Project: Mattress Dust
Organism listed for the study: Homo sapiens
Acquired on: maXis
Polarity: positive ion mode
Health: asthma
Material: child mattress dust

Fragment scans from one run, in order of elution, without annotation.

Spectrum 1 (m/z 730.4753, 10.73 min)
strong (>30%): 730.476
medium (5-30%): 166.091 188.103
weak (<5%): 133.088 177.113 210.116 333.194 657.355 199.097

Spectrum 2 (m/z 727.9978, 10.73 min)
strong (>30%): 177.111 166.088 133.089 144.079 333.189 377.214 421.237 188.105
medium (5-30%): 134.089

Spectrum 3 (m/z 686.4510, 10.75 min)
strong (>30%): 686.449
weak (<5%): 177.115 166.091 188.104 144.077 133.087 333.187 377.211 421.241 289.165 221.140 419.227 232.126 314.237 210.117 684.473 283.179 515.354 89.061 385.256 471.324 309.194 465.267

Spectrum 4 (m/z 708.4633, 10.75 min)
strong (>30%): 708.461
weak (<5%): 166.090 144.078 177.111 133.087 377.214 421.242 188.104 178.114 232.127 333.191 210.118

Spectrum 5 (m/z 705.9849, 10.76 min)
strong (>30%): 144.077 377.212 133.086 177.114 166.091 289.164 188.102 333.186 232.125
medium (5-30%): 703.494 331.169 421.240 221.141 254.138

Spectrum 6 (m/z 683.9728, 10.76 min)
strong (>30%): 177.113 133.087 166.090 144.077 377.212
medium (5-30%): 221.138 210.113 188.103 232.130 485.341 333.189 465.273 515.369 543.384 265.166 289.155 378.224 499.372 469.344 421.244 254.141 657.357 253.288 175.096 435.217 501.341

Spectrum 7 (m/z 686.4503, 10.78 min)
strong (>30%): 686.450
medium (5-30%): 177.111
weak (<5%): 144.077 133.087 166.091 377.215 188.105 441.311 427.302 289.172 378.216 485.347 221.142 421.245 657.359 479.241 515.362 134.089 305.162 210.116 336.262 309.194 684.461

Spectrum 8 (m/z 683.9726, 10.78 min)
strong (>30%): 166.091 177.113 144.078 133.086 210.117 421.242 188.103 377.216
medium (5-30%): 289.166 221.136 333.185 199.095 375.198 657.361 457.312 513.363 463.256 639.357 243.118 500.378 358.272 135.092 658.387 161.127

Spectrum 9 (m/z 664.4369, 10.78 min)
strong (>30%): 664.437
weak (<5%): 144.078 188.103 133.087 177.114 377.212 166.091 221.137 333.190 210.117 421.236 289.164 485.352 178.125 197.228 471.316 435.221

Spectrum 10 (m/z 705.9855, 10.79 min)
strong (>30%): 664.434 664.934 188.103 703.491 133.090 144.076 485.350

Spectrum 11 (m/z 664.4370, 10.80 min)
strong (>30%): 664.437
weak (<5%): 144.077 166.089 133.088 177.114 333.190 421.236 377.213 657.370 289.167 221.140 375.192 254.140 188.103 378.217 341.343 569.315 557.412 413.285 567.291 419.223 265.166

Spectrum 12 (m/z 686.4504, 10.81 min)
strong (>30%): 686.449
medium (5-30%): 144.077 166.090 188.101
weak (<5%): 333.188 133.086 642.925 232.129 642.415 377.215

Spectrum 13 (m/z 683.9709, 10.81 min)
strong (>30%): 133.088 177.115 102.072 188.109 144.077 210.117 643.427 333.186 232.131

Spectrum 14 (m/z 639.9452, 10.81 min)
strong (>30%): 144.078 133.087 166.091 177.112 221.138 377.218
medium (5-30%): 421.240 210.114 188.104 333.189 134.090 501.337 102.066 178.113 499.369 457.316 471.324 265.167 146.093 639.939 179.100 569.321 529.384

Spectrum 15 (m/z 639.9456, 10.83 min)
strong (>30%): 177.114 133.088 144.078 166.090 377.213 421.238 188.103
medium (5-30%): 221.138 333.187 613.342 485.342 441.319 419.228 289.163 265.167 210.113 232.130 413.292 455.331 131.073 375.198

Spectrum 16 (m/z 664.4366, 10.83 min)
strong (>30%): 664.437
medium (5-30%): 144.077
weak (<5%): 188.103 210.115 166.091 421.239 177.113 133.088

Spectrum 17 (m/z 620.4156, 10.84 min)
strong (>30%): 620.410
medium (5-30%): 144.077 133.087 177.111
weak (<5%): 377.214 333.183 166.090 551.286 188.105 617.457 618.452 378.219 210.110 499.363 331.171 614.326 347.165 421.236

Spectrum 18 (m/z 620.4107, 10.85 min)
strong (>30%): 620.410
medium (5-30%): 133.086 144.078
weak (<5%): 177.112 166.090 377.217 613.346 221.140 333.187 421.241 551.307 529.373 617.451 210.116 457.308 422.244 481.261 331.175 188.104

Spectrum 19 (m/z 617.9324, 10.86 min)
strong (>30%): 133.087 615.446 177.111 144.077 166.090 377.213
medium (5-30%): 221.140 188.103 333.189 210.117 243.122 569.310 507.274 146.089 155.104 117.091 289.158 525.293 435.219 232.128 613.342

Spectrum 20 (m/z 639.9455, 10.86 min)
strong (>30%): 144.077 133.087 177.112 166.091 419.221 377.215 188.101 210.114 221.140
medium (5-30%): 289.161 501.330 333.188 421.233 613.326 469.351 331.170 471.336

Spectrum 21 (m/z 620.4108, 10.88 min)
strong (>30%): 620.411
weak (<5%): 166.090 144.077 377.216 333.188 177.111 221.139 133.087 421.241 188.102 613.336 419.231 569.316 199.096 222.142 471.332 290.168 399.269 525.287

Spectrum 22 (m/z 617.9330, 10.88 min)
strong (>30%): 133.088 177.113 144.076 166.091 333.185 188.103 221.136 615.443 377.214
medium (5-30%): 421.238 419.223 289.166 569.314 399.276 529.369 175.096 334.190 471.318 178.115 514.371 102.069 463.250 378.213 134.092 601.468

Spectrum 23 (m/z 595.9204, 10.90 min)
strong (>30%): 133.087 144.079 177.113 166.091 377.213 421.241 333.186 210.118 221.140
medium (5-30%): 188.104 469.348 457.314 499.358 525.281 507.270 569.312 419.230 378.219 465.263 289.165 117.092 349.184 375.201 567.304

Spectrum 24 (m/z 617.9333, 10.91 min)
strong (>30%): 144.078 177.113 133.086 377.218 615.438

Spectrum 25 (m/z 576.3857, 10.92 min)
strong (>30%): 576.383
medium (5-30%): 144.076 177.111
weak (<5%): 377.220 133.087 166.091 221.143 525.287 569.320 199.088

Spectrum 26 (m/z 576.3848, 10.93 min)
strong (>30%): 576.384
medium (5-30%): 177.114
weak (<5%): 144.077 421.242 133.087 188.104 221.139 377.214 463.253 166.092 210.114 419.222 569.320 471.330 523.275

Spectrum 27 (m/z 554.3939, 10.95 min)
strong (>30%): 144.078 177.109 133.088 377.217 333.187 166.091 525.280

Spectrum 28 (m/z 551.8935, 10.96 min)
strong (>30%): 133.087 144.077 166.089 177.114 221.136 377.214
medium (5-30%): 525.293 333.193 499.355 485.351 188.106 265.163 134.091 421.239 102.072 481.261 375.199 419.218 210.112 309.193 155.097

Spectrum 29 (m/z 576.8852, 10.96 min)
strong (>30%): 576.886
medium (5-30%): 144.078 188.101
weak (<5%): 221.134 177.112 525.292 166.094 420.231

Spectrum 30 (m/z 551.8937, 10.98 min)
strong (>30%): 133.086 144.077 177.113 333.187 377.212 166.090
medium (5-30%): 421.242 525.286 375.194 289.156 485.346 221.136 441.315 124.082 102.068 427.295 507.279 528.386 526.301 529.365 210.114 188.101 465.264

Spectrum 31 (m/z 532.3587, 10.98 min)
strong (>30%): 532.358
medium (5-30%): 177.109 377.214 188.101
weak (<5%): 133.088 144.076 481.274 166.093 333.194 525.277 210.119

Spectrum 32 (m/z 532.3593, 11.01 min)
strong (>30%): 532.358
weak (<5%): 377.216 177.112 144.077 133.086 166.092 525.284 526.290 333.195 481.259 471.329 421.243 97.103 485.340 188.104 515.358 499.356

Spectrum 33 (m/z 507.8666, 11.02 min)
strong (>30%): 133.087 177.112 377.216 144.079 481.268 221.139 333.185 166.085

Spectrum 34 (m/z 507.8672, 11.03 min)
strong (>30%): 133.086 177.111 144.077 481.258 166.091 421.234 377.213
medium (5-30%): 375.200 221.140 333.189 287.139 399.269 501.360 457.315

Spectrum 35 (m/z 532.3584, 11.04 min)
strong (>30%): 532.357
medium (5-30%): 133.087 525.285 144.078 377.209
weak (<5%): 333.190

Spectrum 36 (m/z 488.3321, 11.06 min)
strong (>30%): 488.332
medium (5-30%): 133.089 481.274 437.234 188.106 421.236

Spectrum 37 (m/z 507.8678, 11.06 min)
strong (>30%): 481.264 133.087 166.089 210.114 377.211 221.138 421.234

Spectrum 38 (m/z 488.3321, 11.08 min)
strong (>30%): 488.332
medium (5-30%): 133.086

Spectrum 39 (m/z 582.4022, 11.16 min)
strong (>30%): 582.399

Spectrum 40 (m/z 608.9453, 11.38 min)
strong (>30%): 173.156

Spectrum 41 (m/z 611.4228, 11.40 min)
strong (>30%): 611.425
medium (5-30%): 173.153

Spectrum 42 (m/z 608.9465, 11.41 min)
strong (>30%): 173.154 115.113

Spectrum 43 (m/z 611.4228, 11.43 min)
strong (>30%): 611.423

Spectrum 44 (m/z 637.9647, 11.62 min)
strong (>30%): 115.110 635.429

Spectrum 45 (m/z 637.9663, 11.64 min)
strong (>30%): 173.154 427.299

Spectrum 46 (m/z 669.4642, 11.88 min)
strong (>30%): 669.463
medium (5-30%): 173.154

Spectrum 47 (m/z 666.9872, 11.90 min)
strong (>30%): 173.155 185.141 429.285
